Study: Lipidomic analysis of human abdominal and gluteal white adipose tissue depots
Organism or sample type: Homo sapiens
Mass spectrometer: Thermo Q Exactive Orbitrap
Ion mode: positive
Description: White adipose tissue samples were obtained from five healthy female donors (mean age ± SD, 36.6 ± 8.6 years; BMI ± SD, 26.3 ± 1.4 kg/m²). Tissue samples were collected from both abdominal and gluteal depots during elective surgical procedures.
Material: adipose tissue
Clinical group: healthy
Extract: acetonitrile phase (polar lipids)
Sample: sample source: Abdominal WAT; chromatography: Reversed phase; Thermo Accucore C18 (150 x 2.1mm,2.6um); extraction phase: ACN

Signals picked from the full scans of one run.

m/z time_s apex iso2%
505.3914 881 5.6e4 -
470.3337 881 5.5e4 -
298.2462 881 5.1e4 -
878.7018 883 3.0e5 -
964.7392 883 1.8e5 -
784.6243 883 8.0e4 -
358.8547 886 9.1e4 -
317.8862 886 5.9e4 -
1070.3309 889 1.5e5 -
1158.7878 892 2.0e5 -
782.5704 892 9.5e4 -
363.2531 892 6.1e4 -
306.8525 892 5.3e4 -
340.3944 892 4.9e4 -
453.1670 892 4.8e4 -
1136.8061 894 4.6e5 -
299.0624 894 7.9e4 -
457.2746 894 5.6e4 -
637.9715 894 5.6e4 -
507.8604 894 5.4e4 -
315.2537 897 7.2e4 -
453.8626 897 4.8e4 -
854.7014 902 2.4e5 -
758.6078 902 2.2e5 -
298.2463 902 5.0e4 -
638.6575 905 4.9e5 -
631.5554 905 1.1e5 -
640.5889 905 1.1e5 -
791.6917 905 8.3e4 -
833.7130 905 8.2e4 -
661.5397 908 1.6e5 -
385.1790 908 1.1e5 -
852.6862 908 1.0e5 -
959.6438 908 6.8e4 -
385.8739 908 6.5e4 -
409.2727 908 5.6e4 -
541.4520 908 4.8e4 -
891.6562 910 1.7e5 -
372.1670 910 6.1e4 -
351.2440 910 5.9e4 -
363.2285 913 5.7e4 -
619.5291 916 2.1e5 -
483.9825 916 8.2e4 -
252.0507 916 5.0e4 -
974.7530 918 2.7e5 -
623.3054 918 6.6e4 -
526.8654 918 5.4e4 -
841.7191 921 4.0e5 -
648.6309 921 2.4e5 -
670.6139 921 2.1e5 -
708.6156 927 1.6e5 -
713.5714 927 1.5e5 -
948.7455 927 1.4e5 -
776.6537 927 8.7e4 -
593.9452 927 5.7e4 -
314.2779 927 5.1e4 -
344.8666 927 4.7e4 -
682.6001 932 2.9e5 -
537.5731 932 1.9e5 -
687.5554 932 1.8e5 -
698.5946 932 5.6e4 -
757.6129 935 1.4e5 -
317.1156 935 8.6e4 -
483.6480 935 8.2e4 -
828.6867 935 6.2e4 -
270.2149 940 5.3e4 -
787.5397 943 4.1e5 -
782.5853 943 3.8e5 -
656.5840 943 2.5e5 -
661.5394 943 1.6e5 -
371.1020 943 5.8e4 -
571.9326 943 5.7e4 -
270.3161 943 5.6e4 -
505.3910 943 5.3e4 -
409.2725 943 4.9e4 -
670.6138 946 1.6e5 -
895.6416 946 7.4e4 -
459.3032 946 6.3e4 -
294.2411 946 5.2e4 -
550.4179 946 4.3e4 -
905.6706 948 3.7e5 -
648.6310 948 1.9e5 -
622.6147 948 1.9e5 -
644.5968 948 1.7e5 -
973.6583 948 1.5e5 -
922.6623 948 7.0e4 -
340.3945 948 5.2e4 -
1041.6459 951 9.4e4 -
527.4054 951 6.2e4 -
878.8181 951 5.3e4 -
823.7591 951 4.9e4 -
295.2125 951 4.9e4 -
812.7013 954 1.3e5 -
696.6153 954 5.7e4 -
839.7507 954 5.4e4 -
300.2176 954 5.1e4 -
402.3585 954 4.9e4 -
372.0668 957 6.4e4 -
867.7848 957 5.4e4 -
492.8856 957 4.7e4 -
